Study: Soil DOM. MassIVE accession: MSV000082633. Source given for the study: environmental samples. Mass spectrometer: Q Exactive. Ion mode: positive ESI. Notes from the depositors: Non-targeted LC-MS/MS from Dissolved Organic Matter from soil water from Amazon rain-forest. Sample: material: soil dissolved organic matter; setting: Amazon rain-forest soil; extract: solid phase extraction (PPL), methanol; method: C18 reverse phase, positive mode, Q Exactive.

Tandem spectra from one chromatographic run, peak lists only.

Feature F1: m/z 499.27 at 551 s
95.0852 : 28; 107.0850 : 29; 119.0851 : 32; 121.1006 : 25; 123.1163 : 24; 133.1005 : 32; 135.0799 : 31; 145.1004 : 31; 149.0957 : 27; 159.1163 : 26; 161.0956 : 26; 173.0947 : 25; 175.1114 : 26; 187.1106 : 24; 189.1268 : 25; 217.1214 : 24; 231.1373 : 32; 499.2703 : 100

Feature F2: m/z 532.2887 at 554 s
95.0852 : 67; 107.0851 : 66; 109.1008 : 69; 119.0852 : 69; 121.1006 : 68; 123.0800 : 68; 133.1005 : 66; 135.0800 : 70; 145.1005 : 60; 157.1008 : 72; 159.1161 : 68; 173.0954 : 72; 187.1105 : 61; 365.1648 : 85; 448.2365 : 82; 476.2298 : 73; 497.2467 : 100; 515.2761 : 62

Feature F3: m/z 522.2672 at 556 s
95.0851 : 60; 105.0331 : 67; 107.0850 : 51; 109.1006 : 47; 111.1163 : 100; 119.0850 : 38; 121.1005 : 58; 147.1160 : 46; 149.0954 : 36; 159.1164 : 40; 175.1109 : 37; 215.1419 : 38; 233.1528 : 44; 375.1544 : 47; 393.1681 : 49; 469.2175 : 42; 487.2205 : 98; 505.2745 : 35

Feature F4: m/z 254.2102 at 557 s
79.0538 : 7; 81.0698 : 53; 83.0855 : 7; 93.0694 : 10; 95.0852 : 100; 98.9839 : 8; 107.0848 : 9; 109.1007 : 69; 119.0852 : 6; 121.1005 : 26; 123.1164 : 7; 135.1161 : 25; 137.0957 : 6; 145.1008 : 8; 201.1632 : 26; 219.1731 : 9; 237.1831 : 42; 254.2104 : 18

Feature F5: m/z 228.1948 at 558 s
81.0695 : 40; 83.0851 : 34; 93.0694 : 12; 95.0849 : 100; 97.0642 : 8; 97.1005 : 27; 109.1005 : 65; 111.0797 : 11; 119.0848 : 19; 123.1160 : 8; 133.1003 : 22; 137.0952 : 9; 147.1159 : 12; 151.1472 : 11; 175.1470 : 67; 193.1575 : 28; 211.1680 : 8; 228.1945 : 12

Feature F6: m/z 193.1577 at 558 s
79.0540 : 8; 81.0697 : 28; 91.0538 : 12; 93.0695 : 21; 95.0851 : 41; 97.0643 : 7; 105.0694 : 14; 107.0850 : 17; 109.1007 : 24; 111.0799 : 6; 119.0850 : 29; 121.1006 : 10; 133.1005 : 31; 135.1161 : 12; 147.1161 : 17; 149.1319 : 19; 175.1473 : 91; 193.1577 : 100

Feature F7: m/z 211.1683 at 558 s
81.0696 : 48; 83.0853 : 37; 91.0538 : 15; 93.0695 : 24; 95.0851 : 100; 97.0644 : 18; 97.1007 : 30; 105.0694 : 16; 107.0850 : 16; 109.1007 : 62; 119.0850 : 40; 133.1005 : 40; 147.1161 : 19; 149.1319 : 16; 151.1474 : 18; 175.1473 : 88; 193.1577 : 33; 211.1683 : 21

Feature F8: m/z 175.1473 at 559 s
79.0541 : 5; 81.0697 : 11; 88.0212 : 1; 91.0538 : 12; 93.0695 : 13; 95.0851 : 10; 105.0694 : 15; 107.0850 : 6; 109.1007 : 2; 119.0850 : 27; 121.1005 : 2; 130.0315 : 1; 131.0848 : 1; 133.1006 : 33; 145.1003 : 1; 147.1161 : 18; 173.1318 : 1; 175.1473 : 100

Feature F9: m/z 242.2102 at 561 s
79.0541 : 3; 81.0697 : 13; 83.0853 : 7; 93.0695 : 8; 95.0851 : 21; 97.1008 : 4; 105.0693 : 3; 107.0850 : 4; 109.1007 : 14; 111.0800 : 3; 119.0850 : 6; 133.1006 : 6; 147.1162 : 4; 175.1475 : 11; 193.1578 : 4; 210.1843 : 26; 225.1840 : 9; 242.2104 : 100

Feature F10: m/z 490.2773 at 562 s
95.0851 : 5; 107.0850 : 4; 119.0848 : 7; 133.1009 : 4; 161.0954 : 7; 177.1268 : 6; 201.1264 : 8; 203.1422 : 15; 207.1013 : 5; 247.1315 : 8; 301.1418 : 4; 367.2260 : 11; 391.2253 : 7; 395.2189 : 5; 409.2352 : 8; 437.2230 : 6; 455.2401 : 43; 473.2514 : 100

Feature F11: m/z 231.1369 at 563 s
79.0541 : 8; 81.0697 : 46; 107.0486 : 6; 109.0643 : 100; 123.0799 : 2; 133.0645 : 2; 135.0799 : 9; 145.1007 : 2; 157.1007 : 2; 161.0959 : 2; 171.1161 : 1; 173.0954 : 2; 185.1319 : 2; 189.1267 : 2; 203.1052 : 2; 203.1420 : 3; 213.1257 : 3; 231.1371 : 61

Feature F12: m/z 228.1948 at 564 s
81.0697 : 43; 83.0853 : 41; 93.0694 : 11; 95.0851 : 100; 97.0643 : 10; 97.1008 : 31; 107.0850 : 9; 109.1007 : 61; 111.0798 : 9; 119.0850 : 21; 133.1005 : 22; 135.1161 : 9; 147.1163 : 13; 151.1475 : 11; 175.1474 : 80; 193.1577 : 33; 211.1685 : 10; 228.1953 : 13

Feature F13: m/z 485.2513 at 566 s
93.0695 : 28; 95.0853 : 43; 105.0693 : 26; 107.0850 : 33; 109.0642 : 28; 109.1007 : 32; 121.1008 : 38; 133.1001 : 35; 135.0799 : 28; 145.1002 : 39; 149.0957 : 32; 159.1164 : 33; 161.0953 : 34; 175.1112 : 36; 187.1109 : 25; 203.1424 : 25; 449.2666 : 26; 485.2496 : 100

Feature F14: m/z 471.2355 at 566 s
95.0852 : 69; 105.0331 : 100; 107.0853 : 88; 109.1008 : 55; 119.0850 : 71; 121.0645 : 52; 121.1005 : 82; 123.1161 : 57; 133.1005 : 71; 135.0796 : 53; 135.1159 : 64; 145.1010 : 64; 147.1161 : 52; 149.0954 : 52; 161.0952 : 66; 163.1114 : 59; 453.0201 : 78; 453.2214 : 58

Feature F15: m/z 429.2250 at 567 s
93.0696 : 23; 95.0850 : 25; 107.0852 : 35; 119.0848 : 30; 121.1006 : 24; 123.0798 : 23; 133.1004 : 30; 135.0797 : 26; 147.0796 : 22; 159.1160 : 21; 161.0951 : 21; 165.0906 : 29; 173.0955 : 31; 175.1109 : 19; 193.0851 : 17; 383.2194 : 18; 411.2148 : 28; 429.2235 : 100

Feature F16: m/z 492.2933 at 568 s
81.0696 : 40; 95.0854 : 49; 107.0848 : 51; 109.1008 : 57; 119.0850 : 42; 123.0797 : 49; 133.1005 : 44; 135.0798 : 39; 147.1164 : 65; 161.0957 : 38; 173.1321 : 44; 175.1111 : 59; 191.1056 : 40; 439.2438 : 48; 457.2135 : 60; 457.2655 : 91; 475.2789 : 51; 477.2388 : 100

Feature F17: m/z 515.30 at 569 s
95.0853 : 76; 107.0852 : 87; 109.1009 : 87; 119.0850 : 77; 121.1008 : 94; 123.1163 : 71; 133.1008 : 100; 135.0797 : 81; 145.1004 : 77; 149.0956 : 73; 159.1162 : 95; 161.0964 : 92; 163.1112 : 71; 175.1108 : 88; 191.1064 : 78; 203.1055 : 74; 231.1368 : 92; 233.1527 : 75

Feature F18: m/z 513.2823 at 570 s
93.0696 : 12; 107.0853 : 18; 109.1007 : 17; 119.0850 : 17; 121.1007 : 17; 133.1006 : 16; 145.1005 : 13; 149.0956 : 17; 161.0958 : 16; 163.1112 : 12; 171.1159 : 15; 187.1107 : 15; 189.1264 : 14; 203.1061 : 12; 231.1369 : 17; 477.2587 : 14; 495.2700 : 17; 513.2795 : 100

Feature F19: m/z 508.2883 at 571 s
95.0852 : 76; 107.0850 : 76; 109.1006 : 67; 121.1007 : 100; 123.0801 : 65; 133.1005 : 89; 135.1162 : 57; 137.0953 : 58; 147.1163 : 70; 149.0956 : 84; 159.1163 : 62; 161.0956 : 62; 163.1114 : 77; 175.1112 : 63; 195.1009 : 58; 427.2451 : 61; 455.2381 : 61; 473.2455 : 91

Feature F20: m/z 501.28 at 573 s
95.0850 : 90; 105.0693 : 76; 107.0852 : 100; 109.1008 : 85; 119.0850 : 88; 121.1006 : 94; 123.0802 : 82; 133.1008 : 87; 135.0800 : 74; 145.1005 : 97; 147.1161 : 90; 149.0956 : 84; 159.1161 : 83; 161.0956 : 94; 161.1320 : 70; 173.0952 : 80; 215.1428 : 78; 483.2739 : 74

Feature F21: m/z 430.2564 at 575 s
86.0962 : 4; 95.0852 : 3; 138.0903 : 4; 157.1004 : 3; 166.0855 : 14; 185.0953 : 5; 187.1106 : 4; 220.1677 : 4; 253.1580 : 6; 281.1527 : 3; 324.2315 : 5; 338.2446 : 4; 342.2426 : 6; 366.2422 : 9; 384.2519 : 100; 394.2368 : 5; 412.2479 : 14; 430.2601 : 31

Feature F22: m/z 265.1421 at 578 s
115.0749 : 4; 121.0278 : 10; 143.0696 : 4; 149.0591 : 85; 177.0902 : 2; 205.1214 : 85; 233.1162 : 100; 265.1420 : 3

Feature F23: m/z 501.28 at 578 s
81.0697 : 52; 95.0851 : 67; 107.0848 : 71; 119.0849 : 58; 121.1007 : 74; 133.1005 : 53; 135.0792 : 57; 145.1007 : 77; 147.1163 : 57; 149.0954 : 55; 159.1161 : 60; 161.0955 : 51; 163.1110 : 54; 173.0954 : 60; 175.1106 : 49; 215.1422 : 50; 217.1580 : 100; 501.2798 : 98

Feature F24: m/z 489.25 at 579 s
81.0697 : 44; 93.0696 : 42; 95.0847 : 50; 105.0332 : 100; 107.0853 : 61; 109.1007 : 64; 111.1165 : 85; 119.0851 : 54; 121.1005 : 75; 123.0800 : 51; 133.1005 : 62; 157.1009 : 44; 159.1161 : 43; 161.0957 : 47; 163.1110 : 41; 407.2138 : 56; 453.2250 : 50; 471.2781 : 59

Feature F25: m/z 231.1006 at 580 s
95.0489 : 1; 107.0484 : 2; 121.0278 : 2; 145.1004 : 1; 157.1004 : 1; 161.0951 : 1; 171.1164 : 1; 173.0955 : 1; 175.0382 : 58; 185.1312 : 2; 189.0537 : 24; 189.0898 : 1; 189.1267 : 1; 203.1420 : 2; 213.1261 : 2; 231.1006 : 100

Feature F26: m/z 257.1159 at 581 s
105.0331 : 100; 211.0564 : 2; 225.0724 : 5; 229.1214 : 11; 240.0957 : 54; 257.1177 : 12

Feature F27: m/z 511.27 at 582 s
81.0698 : 38; 93.0693 : 39; 95.0853 : 82; 105.0329 : 35; 107.0849 : 60; 109.1005 : 75; 119.0850 : 68; 121.1004 : 92; 133.1003 : 100; 145.1006 : 60; 157.1006 : 60; 161.0952 : 65; 163.1111 : 41; 171.1153 : 54; 175.1107 : 66; 187.1111 : 60; 229.1214 : 61; 493.2571 : 67

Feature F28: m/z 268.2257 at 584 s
79.0540 : 12; 81.0697 : 87; 83.0853 : 21; 93.0695 : 19; 95.0851 : 100; 97.1008 : 11; 107.0852 : 18; 109.1008 : 86; 121.1007 : 34; 123.1163 : 49; 133.1006 : 17; 135.1162 : 29; 149.1318 : 14; 205.1943 : 12; 215.1788 : 14; 233.1889 : 11; 251.1995 : 48; 268.2259 : 26

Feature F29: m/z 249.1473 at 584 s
85.0645 : 100; 107.0486 : 7; 119.0852 : 4; 135.0798 : 27; 145.1006 : 3; 147.0798 : 3; 149.0592 : 22; 161.0957 : 6; 161.1317 : 7; 163.1111 : 4; 175.1111 : 22; 189.1265 : 5; 203.1424 : 6; 217.1217 : 3; 219.1736 : 3; 221.1529 : 3; 231.1372 : 10; 249.1475 : 23

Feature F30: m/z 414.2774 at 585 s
95.0852 : 4; 100.1117 : 35; 105.0694 : 10; 107.0853 : 3; 121.1005 : 3; 135.0797 : 3; 159.1158 : 3; 173.1316 : 3; 174.1267 : 17; 175.1304 : 17; 175.1454 : 3; 197.0958 : 12; 237.1264 : 85; 315.1724 : 100; 365.1969 : 4; 373.1947 : 3; 379.2232 : 9; 414.2751 : 9
